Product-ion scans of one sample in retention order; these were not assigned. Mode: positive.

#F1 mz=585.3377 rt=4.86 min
60-100%: m/z 216.1224
25-60%: m/z 202.1084 / 371.2173
5-25%: m/z 95.0974 / 123.1202 / 159.0691 / 176.0876 / 217.1235 / 324.2164 / 372.2140 / 558.0142 / 585.3306
0-5%: m/z 115.0445 / 124.1265 / 160.0649 / 163.1295 / 209.1553 / 222.9462 / 228.1208 / 233.1469 / 289.9466 / 302.1871 / 397.2377 / 455.9792 / 475.9911 / 505.0422 / 546.0880 / 559.0208

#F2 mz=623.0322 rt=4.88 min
60-100%: m/z 540.0056 / 623.0310
25-60%: m/z 477.9892 / 558.0164
5-25%: m/z 289.9432 / 331.9532 / 351.9612 / 393.9711 / 413.9757 / 415.9722 / 455.9877 / 457.9818 / 475.9932 / 541.0099
0-5%: m/z 269.9369 / 274.9311 / 287.9474 / 290.9286 / 291.9374 / 329.9573 / 333.9497 / 353.9547 / 373.9625 / 395.9649 / 478.9820 / 559.0217

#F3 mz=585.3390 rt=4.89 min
60-100%: m/z 216.1249
5-25%: m/z 102.1008 / 109.1090 / 123.1227 / 159.0266 / 159.0702 / 184.0730 / 191.9570 / 202.1004 / 217.0836 / 217.1289 / 312.0192 / 314.2082 / 324.2138 / 371.2190 / 372.9449 / 475.9940 / 558.0065 / 585.3472
0-5%: m/z 99.0492 / 108.0936 / 152.0476 / 171.0827 / 247.0917 / 323.1865 / 326.2239 / 331.9643 / 472.2038

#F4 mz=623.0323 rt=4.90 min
60-100%: m/z 540.0053 / 623.0319
25-60%: m/z 477.9884 / 558.0173
5-25%: m/z 289.9434 / 331.9526 / 351.9589 / 353.9545 / 393.9694 / 413.9764 / 415.9718 / 455.9882 / 457.9839 / 475.9929 / 541.0099
0-5%: m/z 125.9968 / 269.9366 / 287.9475 / 290.9279 / 291.9406 / 311.9476 / 329.9570 / 333.9495 / 373.9639 / 391.9753 / 395.9642 / 478.9888 / 559.0220

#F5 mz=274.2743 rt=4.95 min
60-100%: m/z 274.2726
25-60%: m/z 256.2671
5-25%: m/z 102.1008 / 105.0763 / 145.0557 / 149.0776 / 191.0560 / 245.0469 / 257.2636
0-5%: m/z 106.0889 / 123.1183 / 147.1194 / 205.0379 / 219.1331 / 230.0458 / 230.2482

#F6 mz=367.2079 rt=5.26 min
60-100%: m/z 207.1007
5-25%: m/z 170.1232 / 205.1156 / 208.1047 / 221.1129 / 224.1276 / 242.1384 / 246.1154 / 279.1232 / 333.2028
0-5%: m/z 138.0677 / 202.1096 / 203.1012 / 215.0654 / 229.0807 / 247.0874 / 313.2123 / 334.1978

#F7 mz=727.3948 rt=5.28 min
60-100%: m/z 247.0852
25-60%: m/z 217.0738 / 229.0764 / 255.0900 / 257.0670 / 257.1053 / 259.0891 / 271.0827
5-25%: m/z 193.0568 / 211.0622 / 215.0621 / 219.0927 / 227.0625 / 231.0928 / 233.0724 / 235.0877 / 237.0802 / 239.0535 / 241.0770 / 248.0845 / 253.0735 / 265.0719 / 273.1046 / 283.0836 / 285.1000 / 367.1784 / 383.1741 / 383.2648

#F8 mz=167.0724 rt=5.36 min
60-100%: m/z 121.0330
25-60%: m/z 95.0546
5-25%: m/z 96.0588 / 111.0501 / 122.0376 / 139.0435 / 149.0639

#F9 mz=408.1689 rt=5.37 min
60-100%: m/z 149.0625
25-60%: m/z 259.0487 / 315.1104
5-25%: m/z 121.0322 / 150.0651 / 167.0728 / 195.1047 / 217.0849 / 241.0388 / 287.0799 / 297.1002 / 316.1142
0-5%: m/z 260.0508 / 269.0688

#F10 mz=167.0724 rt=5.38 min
60-100%: m/z 121.0323
25-60%: m/z 95.0553 / 123.0482
5-25%: m/z 96.0570 / 111.0494 / 122.0360 / 149.0643 / 151.0774
0-5%: m/z 139.0420 / 150.0631 / 152.0818

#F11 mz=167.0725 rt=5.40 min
60-100%: m/z 121.0332
25-60%: m/z 95.0550
5-25%: m/z 105.0761 / 111.0481 / 123.0485 / 124.0499 / 149.0638 / 151.0754
0-5%: m/z 96.0553 / 110.0402 / 122.0360 / 150.0655

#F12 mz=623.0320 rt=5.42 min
60-100%: m/z 540.0064 / 623.0330
25-60%: m/z 477.9889 / 558.0160
5-25%: m/z 289.9428 / 331.9536 / 351.9590 / 353.9543 / 393.9689 / 413.9772 / 415.9710 / 455.9866 / 457.9817 / 475.9932 / 541.0092
0-5%: m/z 269.9367 / 287.9489 / 290.9264 / 291.9390 / 329.9574 / 333.9492 / 395.9672 / 478.9860

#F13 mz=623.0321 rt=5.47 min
60-100%: m/z 540.0056 / 623.0323
25-60%: m/z 477.9893 / 558.0181
5-25%: m/z 287.9489 / 289.9433 / 290.9272 / 329.9575 / 331.9530 / 333.9486 / 351.9592 / 393.9713 / 395.9657 / 413.9785 / 415.9714 / 455.9859 / 457.9824 / 475.9923 / 478.9888 / 541.0080
0-5%: m/z 125.9952 / 204.9741 / 269.9371 / 291.9385 / 353.9538 / 373.9669 / 559.0190

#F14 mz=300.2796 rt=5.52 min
60-100%: m/z 140.1499 / 298.3081
25-60%: m/z 97.1069 / 107.0823 / 109.1067 / 161.1380 / 175.1483 / 202.1146 / 209.1485 / 235.1567 / 240.1232 / 255.2161 / 263.7315 / 280.2596 / 282.2774 / 282.3176 / 283.2050 / 284.2940
5-25%: m/z 143.0895 / 145.0549 / 147.1174 / 162.1398 / 175.1075 / 179.1083 / 199.1437 / 201.1281 / 256.2173 / 283.2885

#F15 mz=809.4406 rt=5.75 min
60-100%: m/z 257.1132 / 356.1793
25-60%: m/z 441.2318
5-25%: m/z 184.0804 / 185.0938 / 258.1222 / 284.1567 / 328.1837 / 357.1823 / 358.1863 / 369.2116 / 370.2042 / 442.2385 / 542.3167
0-5%: m/z 120.9693 / 187.1094 / 199.0948 / 255.1551 / 256.1248 / 284.0644 / 285.1729 / 329.1939 / 331.1799 / 337.2708 / 377.2543 / 455.2466 / 471.3290 / 807.7338

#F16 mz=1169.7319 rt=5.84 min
60-100%: m/z 1169.7344
5-25%: m/z 216.0941 / 299.1673 / 370.2203 / 376.1938 / 483.2484 / 542.3190
0-5%: m/z 104.1134 / 147.1014 / 148.0490 / 157.0947 / 183.1525 / 184.1263 / 239.1066 / 240.0922 / 262.1588 / 345.1506 / 416.2208 / 455.2555 / 495.2047 / 497.2697 / 520.3462 / 543.3289 / 563.3287 / 568.3192 / 573.2961 / 582.3592 / 787.4674

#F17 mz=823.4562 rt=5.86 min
60-100%: m/z 271.1299 / 370.1958
25-60%: m/z 455.2493
5-25%: m/z 142.0859 / 257.1134 / 272.1343 / 284.1613 / 342.2004 / 369.2114 / 371.2025 / 456.2514 / 457.2605
0-5%: m/z 107.0895 / 185.0926 / 186.0949 / 201.1280 / 256.1653 / 271.0869 / 341.2169 / 356.1884 / 357.1745 / 370.1495 / 372.2038 / 441.2358

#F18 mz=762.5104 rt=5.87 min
60-100%: m/z 762.5117
5-25%: m/z 175.0281 / 184.0748 / 290.1027 / 349.1689 / 350.2639 / 575.4943 / 643.9955
0-5%: m/z 127.1194 / 175.1529 / 254.1169 / 284.1611 / 292.2062 / 299.1619 / 301.0771 / 337.2457 / 367.9967 / 369.2117 / 436.2444 / 463.9153 / 481.2665 / 576.5173 / 577.5417 / 627.0218 / 701.2151 / 727.5211

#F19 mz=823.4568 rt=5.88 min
60-100%: m/z 257.1134 / 370.1965
25-60%: m/z 271.1302 / 455.2491
5-25%: m/z 102.0622 / 258.1196 / 272.1345 / 284.1602 / 314.1675 / 342.1974 / 369.2106 / 371.1984 / 456.2671 / 469.2640
0-5%: m/z 142.0896 / 167.0844 / 256.1339 / 259.1222 / 266.1412 / 285.1733 / 341.2234 / 343.2032 / 356.1822 / 356.2097 / 385.2264 / 441.2466

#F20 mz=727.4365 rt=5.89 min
60-100%: m/z 257.1138 / 271.1303 / 370.1983 / 455.2507
25-60%: m/z 201.1605 / 215.1788 / 356.1804 / 369.2091 / 371.2006 / 384.2137 / 441.2325 / 456.2545 / 631.4156
5-25%: m/z 259.1150 / 272.1327 / 284.1600 / 328.1814 / 356.2137 / 357.1884 / 372.2018 / 442.2365 / 469.2674 / 470.2727 / 617.4079 / 618.4053 / 632.4224 / 645.4329 / 646.4290

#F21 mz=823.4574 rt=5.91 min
60-100%: m/z 257.1143 / 370.1969
25-60%: m/z 455.2472
5-25%: m/z 128.0760 / 258.1169 / 266.1518 / 270.1426 / 284.1588 / 342.2016 / 369.2113 / 371.1974 / 456.2540
0-5%: m/z 271.1299

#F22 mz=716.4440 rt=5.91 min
60-100%: m/z 257.1137 / 369.2126 / 370.1972 / 455.2490
25-60%: m/z 324.2272 / 409.2790
5-25%: m/z 102.0593 / 128.0744 / 201.1613 / 211.1467 / 215.1768 / 258.1165 / 266.1506 / 284.1603 / 325.2300 / 342.2016 / 356.1805 / 371.1996 / 410.2838 / 441.2326 / 456.2518 / 692.4321 / 693.4366
0-5%: m/z 183.1516 / 285.1621 / 381.2868 / 395.2623 / 609.4319

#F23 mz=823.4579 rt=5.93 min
60-100%: m/z 257.1134 / 370.1967
25-60%: m/z 455.2489
5-25%: m/z 128.0737 / 258.1176 / 266.1498 / 284.1596 / 342.2025 / 343.2036 / 369.2121 / 371.1993 / 456.2540
0-5%: m/z 372.2023

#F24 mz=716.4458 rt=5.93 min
60-100%: m/z 257.1136 / 370.1969
25-60%: m/z 324.2277 / 369.2119 / 409.2799 / 455.2499
5-25%: m/z 128.0735 / 183.1516 / 184.0758 / 201.1607 / 211.1454 / 215.1762 / 258.1175 / 266.1472 / 284.1617 / 325.2310 / 341.2144 / 342.2014 / 356.1787 / 371.1992 / 395.2628 / 410.2812 / 456.2540 / 692.4363 / 693.4414
0-5%: m/z 102.0612 / 185.0930 / 310.2063

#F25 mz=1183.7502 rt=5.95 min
60-100%: m/z 1183.7513
5-25%: m/z 498.2625
0-5%: m/z 126.0599 / 136.0732 / 180.1086 / 184.0777 / 201.0575 / 220.1028 / 230.0785 / 245.1303 / 251.0952 / 280.1653 / 283.1389 / 299.0510 / 338.2228 / 350.1219 / 359.1653 / 367.1993 / 371.1436 / 408.2205 / 433.2132 / 534.2923 / 612.3470 / 718.3975 / 744.4047 / 810.4268 / 889.4645 / 994.2980

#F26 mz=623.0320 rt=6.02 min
60-100%: m/z 540.0067 / 623.0323
25-60%: m/z 477.9882 / 558.0166
5-25%: m/z 183.1510 / 211.1451 / 289.9449 / 324.2270 / 331.9520 / 351.9571 / 393.9704 / 409.2819 / 413.9758 / 415.9731 / 455.9855 / 457.9825 / 475.9926 / 541.0098
0-5%: m/z 287.9481 / 290.9295 / 291.9370 / 311.9472 / 329.9597 / 353.9542 / 478.9877 / 559.0182

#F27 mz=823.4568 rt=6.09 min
60-100%: m/z 257.1143 / 370.1969
25-60%: m/z 455.2512
5-25%: m/z 258.1158 / 284.1616 / 342.2007 / 369.2128 / 371.2003 / 456.2506
0-5%: m/z 102.0622 / 128.0748 / 285.1638 / 343.2031

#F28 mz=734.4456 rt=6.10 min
60-100%: m/z 257.1131 / 370.1953 / 455.2482
25-60%: m/z 215.1759 / 645.4286
5-25%: m/z 216.1782 / 256.1323 / 258.1165 / 270.1461 / 271.1344 / 284.1599 / 324.2278 / 342.2037 / 369.2136 / 371.2002 / 383.2246 / 384.2184 / 409.2791 / 456.2555 / 468.2819 / 469.2697 / 646.4326
0-5%: m/z 102.0585 / 211.1433 / 328.1823 / 457.2546 / 470.2593 / 631.4125

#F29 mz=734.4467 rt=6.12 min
60-100%: m/z 257.1130 / 370.1969 / 455.2472
25-60%: m/z 215.1768 / 256.1276 / 324.2296 / 645.4271
5-25%: m/z 101.0786 / 184.0745 / 201.1603 / 211.1455 / 258.1218 / 270.1500 / 271.1280 / 284.1644 / 342.2050 / 369.2144 / 371.2039 / 383.2291 / 384.2144 / 409.2846 / 410.2872 / 455.2014 / 456.2494 / 468.2802 / 469.2668 / 631.4207 / 646.4346

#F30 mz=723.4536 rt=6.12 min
60-100%: m/z 257.1141 / 369.2144 / 370.1975 / 455.2483
25-60%: m/z 215.1756 / 284.1611 / 324.2276 / 371.1991 / 409.2769
5-25%: m/z 102.0619 / 128.0741 / 184.0794 / 185.0963 / 201.1622 / 211.1449 / 216.1794 / 258.1171 / 266.1520 / 271.1266 / 325.2328 / 342.2036 / 343.2088 / 384.2102 / 410.2757 / 456.2571 / 469.2581 / 623.4547 / 692.4362

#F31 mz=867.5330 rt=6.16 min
60-100%: m/z 498.2911 / 612.4093
25-60%: m/z 296.1959 / 300.1552 / 381.2486 / 413.2380 / 499.2935 / 608.3760 / 711.4045 / 839.5347
5-25%: m/z 282.1450 / 327.2002 / 382.2513 / 412.2554 / 414.2388 / 438.2718 / 509.3085 / 523.3224 / 609.3786 / 613.4113 / 625.3616 / 626.3541 / 712.4077 / 736.4368 / 737.4405 / 810.4722 / 811.4767 / 840.5378

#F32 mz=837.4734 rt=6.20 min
60-100%: m/z 271.1291 / 384.2115
25-60%: m/z 469.2644
5-25%: m/z 142.0891 / 272.1325 / 284.1598 / 356.2177 / 369.2132 / 370.2001 / 385.2143 / 470.2650
0-5%: m/z 257.1147 / 266.1490 / 328.1873

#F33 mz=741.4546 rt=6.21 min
60-100%: m/z 271.1291 / 384.2130 / 469.2654
25-60%: m/z 215.1769 / 645.4332
5-25%: m/z 142.0887 / 216.1815 / 272.1339 / 356.2160 / 369.2135 / 370.1982 / 385.2148 / 409.2798 / 455.2521 / 470.2702 / 471.2741 / 646.4359
0-5%: m/z 184.0741 / 284.1602 / 357.2226 / 599.5050 / 647.4374

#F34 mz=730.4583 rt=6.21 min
60-100%: m/z 271.1285 / 369.2119 / 384.2121 / 409.2796 / 469.2654
25-60%: m/z 215.1760 / 324.2266
5-25%: m/z 142.0885 / 211.1452 / 257.1125 / 272.1318 / 284.1603 / 325.2316 / 356.2167 / 370.2107 / 383.2256 / 385.2135 / 410.2845 / 455.2504 / 470.2686 / 692.4352 / 693.4337
0-5%: m/z 183.1519 / 216.1780 / 266.1487 / 285.1623 / 471.2678 / 623.4521

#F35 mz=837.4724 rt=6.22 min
60-100%: m/z 271.1287 / 384.2114
25-60%: m/z 469.2640
5-25%: m/z 142.0895 / 257.1134 / 272.1314 / 284.1602 / 356.2154 / 369.2126 / 370.1989 / 385.2140 / 470.2697
0-5%: m/z 185.0947 / 455.2487

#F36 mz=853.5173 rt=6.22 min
60-100%: m/z 440.2498 / 612.4076
25-60%: m/z 355.1975 / 381.2501 / 613.4114 / 653.3614 / 809.4502
5-25%: m/z 214.1537 / 256.1287 / 296.1970 / 356.2010 / 382.2521 / 441.2533 / 442.2627 / 509.3072 / 510.3085 / 568.3098 / 581.3641 / 594.3970 / 614.4120 / 654.3643 / 655.3759 / 666.4188 / 724.4030 / 725.4081 / 810.4573
0-5%: m/z 569.3085 / 822.5032

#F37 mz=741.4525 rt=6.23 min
60-100%: m/z 271.1296 / 384.2126 / 469.2669 / 645.4310
25-60%: m/z 215.1764
5-25%: m/z 142.0889 / 215.1486 / 216.1816 / 257.1109 / 272.1320 / 284.1563 / 356.2206 / 369.2128 / 370.1979 / 385.2179 / 409.2784 / 455.2475 / 470.2699 / 599.4969 / 600.5101 / 646.4339 / 647.4380
0-5%: m/z 102.0601 / 118.1240 / 328.1916 / 342.2080 / 371.1891 / 456.2558

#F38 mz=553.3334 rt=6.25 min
60-100%: m/z 256.1295
5-25%: m/z 101.0764 / 128.0727 / 214.1591 / 242.1480 / 257.1317 / 369.2122 / 370.2147 / 468.2801
0-5%: m/z 100.0807 / 341.2182

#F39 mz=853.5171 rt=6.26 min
60-100%: m/z 440.2484 / 612.4073 / 653.3588
25-60%: m/z 256.1274 / 296.1944 / 355.1983 / 381.2497 / 441.2537
5-25%: m/z 185.0994 / 214.1200 / 232.1689 / 327.2124 / 383.2333 / 384.2088 / 442.2641 / 469.2699 / 509.3091 / 568.3104 / 569.3040 / 613.4144 / 614.4337 / 654.3608 / 655.3735 / 666.4210 / 724.4045 / 725.4147 / 809.4490 / 810.4484

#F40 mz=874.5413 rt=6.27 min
60-100%: m/z 413.2385 / 512.3067 / 612.4073
25-60%: m/z 300.1548 / 381.2488 / 498.2919 / 513.3096 / 608.3775 / 626.4227 / 725.4209 / 839.5368
5-25%: m/z 296.1960 / 412.2557 / 414.2437 / 499.2953 / 509.3079 / 523.3247 / 609.3851 / 613.4099 / 625.3680 / 711.4028 / 712.4033 / 726.4255 / 736.4362 / 810.4717 / 824.4894 / 840.5387 / 853.5543

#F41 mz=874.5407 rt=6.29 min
60-100%: m/z 512.3067
25-60%: m/z 300.1557 / 381.2489 / 413.2400 / 612.4102 / 725.4185
5-25%: m/z 184.0738 / 282.1449 / 296.1953 / 382.2543 / 414.2490 / 440.2494 / 498.2944 / 509.3092 / 513.3102 / 523.3230 / 608.3762 / 609.3819 / 613.4127 / 625.3683 / 626.4205 / 634.3865 / 711.4107 / 726.4242 / 736.4406 / 824.4904 / 839.5383 / 840.5400

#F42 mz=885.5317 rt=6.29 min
60-100%: m/z 300.1554 / 413.2413 / 512.3065
25-60%: m/z 296.1972 / 498.2930 / 634.3958 / 725.4275 / 861.5159
5-25%: m/z 232.1696 / 282.1460 / 381.2491 / 399.2202 / 414.2407 / 499.2900 / 513.3074 / 523.3293 / 608.3615 / 608.3909 / 612.4111 / 635.3909 / 648.4086 / 711.4123 / 811.4861 / 824.4948 / 839.5595 / 862.5211 / 875.5516 / 882.5067

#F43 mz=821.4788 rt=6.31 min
60-100%: m/z 271.1294 / 384.2117
25-60%: m/z 469.2653
5-25%: m/z 142.0888 / 169.1008 / 257.1141 / 268.1662 / 272.1328 / 353.2191 / 356.2170 / 370.1985 / 385.2169 / 470.2685
0-5%: m/z 114.0960 / 282.1814 / 455.2501

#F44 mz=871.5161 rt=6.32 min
60-100%: m/z 440.2509 / 634.3912 / 667.3759
25-60%: m/z 256.1291 / 296.1980 / 355.1948 / 381.2492 / 399.2195 / 498.2956 / 612.4143 / 635.3907 / 725.4205
5-25%: m/z 211.1461 / 300.1545 / 356.2021 / 412.2527 / 413.2382 / 441.2497 / 499.2972 / 568.3133 / 608.3710 / 626.4269 / 648.4131 / 668.3765 / 738.4182 / 823.4734 / 824.4874 / 839.5385

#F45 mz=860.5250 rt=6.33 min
60-100%: m/z 440.2497 / 626.4242
25-60%: m/z 296.1966 / 355.1963 / 381.2475 / 612.4077 / 627.4262 / 653.3615 / 667.3790
5-25%: m/z 256.1296 / 356.1999 / 357.2095 / 382.2493 / 441.2514 / 442.2654 / 509.3081 / 510.3125 / 568.3099 / 581.3616 / 613.4104 / 654.3658 / 666.4193 / 668.3773 / 724.4005 / 738.4144 / 809.4556 / 810.4554 / 823.4732

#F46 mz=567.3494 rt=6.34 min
60-100%: m/z 270.1454
5-25%: m/z 101.0762 / 114.0955 / 142.0891 / 214.1583 / 242.1521 / 271.1488 / 383.2287
0-5%: m/z 482.2983

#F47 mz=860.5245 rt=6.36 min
60-100%: m/z 440.2503 / 626.4240
25-60%: m/z 355.1968 / 381.2483 / 627.4252 / 653.3617 / 809.4536
5-25%: m/z 256.1285 / 296.1958 / 356.2014 / 382.2512 / 441.2509 / 442.2639 / 454.2666 / 509.3075 / 510.3101 / 568.3094 / 581.3599 / 612.4067 / 613.4085 / 628.4286 / 654.3651 / 655.3741 / 666.4195 / 667.3865 / 724.3973 / 725.4095 / 810.4584

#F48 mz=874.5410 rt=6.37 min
60-100%: m/z 498.2911 / 612.4098 / 725.4203
25-60%: m/z 296.1966 / 300.1553 / 381.2477 / 413.2393 / 499.2931 / 608.3764 / 613.4093 / 648.4061 / 726.4233 / 839.5369
5-25%: m/z 184.0756 / 256.1291 / 327.2037 / 355.1962 / 412.2545 / 414.2412 / 440.2505 / 509.3073 / 523.3237 / 609.3774 / 634.3871 / 649.4103 / 736.4384 / 824.4890 / 840.5394

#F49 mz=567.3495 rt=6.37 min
60-100%: m/z 270.1452
5-25%: m/z 101.0751 / 114.0945 / 142.0893 / 185.1637 / 197.1276 / 214.1555 / 242.1509 / 256.1280 / 271.1471 / 383.2253 / 384.2256
0-5%: m/z 143.0958 / 197.0679 / 209.1198 / 324.2107 / 356.2364 / 369.2079 / 370.2153 / 482.3048 / 564.6342

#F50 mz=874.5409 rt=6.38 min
60-100%: m/z 498.2911
25-60%: m/z 184.0740 / 296.1964 / 300.1550 / 413.2382 / 499.2944 / 608.3741 / 612.4081 / 725.4218 / 839.5345
5-25%: m/z 256.1318 / 282.1415 / 355.1947 / 381.2489 / 412.2529 / 438.2720 / 440.2503 / 454.2650 / 509.3055 / 523.3267 / 613.4159 / 626.3491 / 634.3903 / 648.4037 / 649.4118 / 726.4145 / 824.4917 / 840.5313

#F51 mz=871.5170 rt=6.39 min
60-100%: m/z 498.2924 / 612.4118
25-60%: m/z 256.1288 / 296.1954 / 300.1544 / 355.1968 / 381.2485 / 413.2372 / 440.2517 / 454.2686 / 512.3065 / 634.3875 / 648.4095 / 725.4261 / 726.4208
5-25%: m/z 313.1825 / 327.2049 / 382.2490 / 441.2542 / 499.2947 / 509.3083 / 608.3777 / 626.3586 / 626.4175 / 667.3787 / 711.4048 / 823.4901 / 839.5362

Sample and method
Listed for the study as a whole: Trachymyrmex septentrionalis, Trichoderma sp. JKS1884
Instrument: maXis
Extract: dichloromethane:methanol 2:1
Time: day 4
Material: ants
Treatment: untreated (dry)
Study: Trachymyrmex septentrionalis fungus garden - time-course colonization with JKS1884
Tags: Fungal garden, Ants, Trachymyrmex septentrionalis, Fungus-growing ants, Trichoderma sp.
